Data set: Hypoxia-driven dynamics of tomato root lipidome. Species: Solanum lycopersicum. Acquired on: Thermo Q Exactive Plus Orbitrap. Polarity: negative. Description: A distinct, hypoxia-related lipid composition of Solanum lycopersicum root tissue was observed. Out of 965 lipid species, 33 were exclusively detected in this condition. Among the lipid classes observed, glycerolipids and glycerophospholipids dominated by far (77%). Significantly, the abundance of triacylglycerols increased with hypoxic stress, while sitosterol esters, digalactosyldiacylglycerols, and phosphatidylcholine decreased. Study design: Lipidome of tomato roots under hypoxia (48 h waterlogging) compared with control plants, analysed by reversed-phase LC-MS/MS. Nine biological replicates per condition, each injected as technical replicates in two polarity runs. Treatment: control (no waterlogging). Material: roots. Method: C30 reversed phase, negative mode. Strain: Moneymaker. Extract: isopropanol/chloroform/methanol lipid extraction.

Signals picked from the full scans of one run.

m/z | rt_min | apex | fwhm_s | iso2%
854.665 | 24.40 | 1.7e6 | 7 | 17
665.588 | 24.46 | 1.7e6 | 8 | 13
132.922 | 24.49 | 1.7e6 | 8 | -
132.922 | 24.58 | 2.2e6 | 5 | -
113.988 | 24.67 | 7.2e5 | 4 | -
132.922 | 24.74 | 2.1e6 | 5 | -
100.932 | 24.74 | 1.3e6 | 20 | -
115.919 | 24.79 | 6.6e6 | 34 | 7
132.922 | 24.79 | 2.2e6 | 3 | -
212.910 | 24.79 | 2.0e6 | 32 | -
116.920 | 24.79 | 7.8e5 | 12 | -
144.922 | 24.80 | 4.8e6 | 33 | -
116.927 | 24.80 | 4.0e6 | 36 | -
100.932 | 24.80 | 1.5e6 | 8 | -
226.978 | 24.81 | 2.1e6 | 30 | -
116.920 | 24.83 | 7.2e5 | 8 | -
132.922 | 24.96 | 1.9e6 | 7 | -
100.932 | 24.96 | 1.2e6 | 10 | -
132.922 | 25.05 | 1.1e6 | 4 | -
132.922 | 25.24 | 1.7e6 | 10 | -
641.588 | 25.33 | 5.1e6 | 7 | 11
132.922 | 25.46 | 1.7e6 | 16 | -
226.978 | 25.51 | 2.9e6 | 24 | 1
212.910 | 25.51 | 2.0e6 | 25 | -
248.960 | 25.51 | 9.4e5 | 7 | -
655.604 | 25.66 | 1.3e6 | 5 | 11
132.922 | 25.78 | 1.5e6 | 12 | -
271.016 | 25.92 | 1.0e6 | 13 | -
132.922 | 25.96 | 1.4e6 | 14 | -
248.960 | 25.98 | 2.2e6 | 11 | 1
100.932 | 26.06 | 9.3e5 | 32 | -
132.922 | 26.15 | 1.4e6 | 6 | -
132.922 | 26.25 | 1.3e6 | 7 | -
132.922 | 26.35 | 1.3e6 | 3 | -
112.984 | 26.40 | 3.2e7 | 451 | -
132.922 | 26.40 | 1.4e6 | 4 | -
248.960 | 26.46 | 2.9e6 | 12 | -
132.922 | 26.46 | 1.2e6 | 5 | -
271.016 | 26.55 | 1.2e6 | 14 | -
197.963 | 26.55 | 9.9e5 | 11 | -
941.745 | 26.62 | 1.1e6 | 5 | 21
132.922 | 26.72 | 1.2e6 | 9 | -
100.932 | 26.74 | 7.7e5 | 13 | -
197.962 | 26.80 | 1.0e6 | 6 | -
132.922 | 26.98 | 1.4e6 | 7 | -
100.932 | 26.98 | 9.3e5 | 9 | -
697.651 | 27.00 | 7.6e5 | 5 | 15
197.963 | 27.07 | 1.2e6 | 11 | -
132.922 | 27.07 | 1.1e6 | 9 | -
132.922 | 27.19 | 1.3e6 | 29 | -
100.932 | 27.19 | 8.6e5 | 30 | -
113.988 | 27.19 | 7.1e5 | 32 | -
248.960 | 27.28 | 5.5e6 | 22 | 1
969.777 | 27.39 | 8.8e5 | 5 | 24
132.922 | 27.69 | 1.2e6 | 13 | -
132.922 | 27.91 | 1.4e6 | 10 | -
113.988 | 27.91 | 7.0e5 | 35 | -
100.932 | 27.94 | 9.5e5 | 28 | -
226.978 | 28.07 | 5.8e6 | 655 | -
248.960 | 28.18 | 8.6e6 | 141 | -
132.922 | 28.18 | 1.4e6 | 70 | -
100.932 | 28.18 | 9.3e5 | 20 | -
294.950 | 28.21 | 9.2e5 | 56 | -
212.910 | 28.23 | 2.8e6 | 154 | -
100.932 | 28.42 | 9.2e5 | 13 | -
271.016 | 28.64 | 2.6e6 | 655 | -
100.932 | 28.64 | 8.4e5 | 9 | -
197.963 | 28.67 | 2.5e6 | 61 | -
100.932 | 28.78 | 8.0e5 | 10 | -
132.922 | 29.22 | 9.5e5 | 5 | -
100.932 | 29.32 | 7.0e5 | 25 | -
134.893 | 29.66 | 7.6e5 | 369 | -
212.849 | 30.47 | 9.2e5 | 177 | -
195.810 | 30.55 | 1.4e6 | 89 | -
197.807 | 30.56 | 1.8e6 | 85 | -
199.804 | 30.56 | 8.6e5 | 80 | -
113.988 | 31.26 | 7.3e5 | 84 | -
132.922 | 31.33 | 8.4e5 | 15 | -
132.922 | 31.58 | 9.8e5 | 13 | -
132.922 | 31.91 | 8.9e5 | 4 | -
132.922 | 31.98 | 9.0e5 | 10 | -
113.988 | 31.99 | 7.2e5 | 24 | -
132.922 | 32.22 | 8.8e5 | 10 | -
132.922 | 32.32 | 9.0e5 | 8 | -
132.922 | 32.44 | 9.0e5 | 16 | -
113.988 | 32.50 | 7.4e5 | 27 | -
113.988 | 32.69 | 7.9e5 | 40 | -
132.922 | 32.79 | 9.1e5 | 9 | -
132.922 | 32.85 | 9.2e5 | 3 | -
132.922 | 33.03 | 9.4e5 | 12 | -
132.922 | 33.12 | 9.2e5 | 10 | -
132.922 | 33.35 | 9.4e5 | 10 | -
132.922 | 33.50 | 9.0e5 | 12 | -
132.922 | 33.65 | 9.3e5 | 7 | -
113.988 | 33.82 | 7.9e5 | 110 | -
100.932 | 33.82 | 6.9e5 | 16 | -
132.922 | 33.93 | 9.7e5 | 26 | -
132.922 | 34.41 | 9.4e5 | 15 | -
132.922 | 34.50 | 9.5e5 | 7 | -
132.922 | 34.57 | 9.2e5 | 7 | -
132.922 | 34.70 | 9.4e5 | 10 | -
132.922 | 34.95 | 9.5e5 | 9 | -
132.922 | 35.01 | 9.3e5 | 5 | -
132.922 | 35.08 | 9.1e5 | 7 | -
113.988 | 35.10 | 7.8e5 | 28 | -
132.922 | 35.22 | 9.4e5 | 5 | -
132.922 | 35.30 | 9.7e5 | 10 | -
132.922 | 35.54 | 9.5e5 | 11 | -
132.922 | 35.68 | 9.5e5 | 8 | -
112.984 | 35.86 | 3.4e7 | 246 | -
132.922 | 35.86 | 9.3e5 | 9 | -
132.922 | 35.93 | 9.2e5 | 4 | -
132.922 | 36.01 | 9.4e5 | 8 | -
132.922 | 36.14 | 9.4e5 | 11 | -
132.922 | 36.64 | 8.8e5 | 8 | -
132.922 | 36.72 | 8.8e5 | 4 | -
132.922 | 36.90 | 9.7e5 | 11 | -
132.922 | 37.04 | 9.5e5 | 13 | -
132.922 | 37.23 | 9.1e5 | 9 | -
132.922 | 37.33 | 9.2e5 | 21 | -
112.984 | 37.61 | 3.4e7 | 148 | -
132.922 | 37.78 | 9.0e5 | 10 | -
132.922 | 37.94 | 8.8e5 | 5 | -
132.922 | 38.15 | 9.2e5 | 12 | -
132.922 | 38.31 | 1.1e6 | 10 | -
100.932 | 38.31 | 7.0e5 | 7 | -
180.972 | 38.40 | 2.3e6 | 6 | -
316.948 | 38.40 | 8.1e5 | 6 | -
100.932 | 38.43 | 3.5e6 | 8 | -
160.917 | 38.43 | 7.5e5 | 6 | -
116.927 | 38.45 | 1.3e7 | 69 | -
117.935 | 38.45 | 1.0e6 | 15 | -
222.878 | 38.51 | 1.3e6 | 20 | -
219.878 | 38.51 | 8.8e5 | 14 | -
220.877 | 38.51 | 8.7e5 | 19 | -
216.879 | 38.51 | 6.9e5 | 21 | -
113.925 | 38.55 | 7.5e5 | 14 | -
116.920 | 38.58 | 2.0e6 | 9 | -
144.922 | 38.64 | 1.6e7 | 38 | -
100.932 | 38.64 | 3.8e6 | 20 | -
113.925 | 38.64 | 8.8e5 | 5 | -
117.935 | 38.64 | 8.3e5 | 12 | -
142.928 | 38.64 | 7.8e5 | 17 | -
116.920 | 38.68 | 2.0e6 | 11 | -
113.925 | 38.74 | 8.7e5 | 6 | -
100.932 | 38.84 | 3.6e6 | 3 | -
258.901 | 38.84 | 2.5e6 | 77 | -
100.932 | 38.91 | 3.2e6 | 5 | -
116.920 | 38.93 | 1.9e6 | 4 | -
100.932 | 39.05 | 3.1e6 | 5 | -
200.858 | 39.07 | 1.3e6 | 77 | -
113.925 | 39.07 | 8.4e5 | 5 | -
113.925 | 39.16 | 7.7e5 | 6 | -
100.932 | 39.29 | 3.0e6 | 10 | -
113.925 | 39.29 | 7.4e5 | 6 | -
113.925 | 39.35 | 8.2e5 | 4 | -
134.893 | 39.36 | 7.1e5 | 99 | -
100.932 | 39.45 | 2.8e6 | 3 | -
113.925 | 39.49 | 7.3e5 | 19 | -
100.932 | 39.56 | 2.6e6 | 3 | -
100.932 | 39.66 | 2.9e6 | 12 | -
116.920 | 39.67 | 1.7e6 | 14 | -
113.925 | 39.67 | 7.0e5 | 9 | -
100.932 | 39.85 | 2.7e6 | 3 | -
100.932 | 39.90 | 2.5e6 | 2 | -
100.932 | 40.03 | 2.7e6 | 10 | -
100.932 | 40.15 | 2.4e6 | 2 | -
100.932 | 40.28 | 2.5e6 | 5 | -
100.932 | 40.33 | 2.5e6 | 2 | -
100.932 | 40.36 | 2.4e6 | 2 | -
116.927 | 40.42 | 6.3e6 | 18 | -
116.920 | 40.42 | 1.5e6 | 7 | -
100.932 | 40.47 | 2.6e6 | 4 | -
116.920 | 40.47 | 1.5e6 | 19 | -
100.932 | 40.61 | 2.2e6 | 4 | -
100.932 | 40.77 | 2.5e6 | 8 | -
100.932 | 40.89 | 2.4e6 | 5 | -
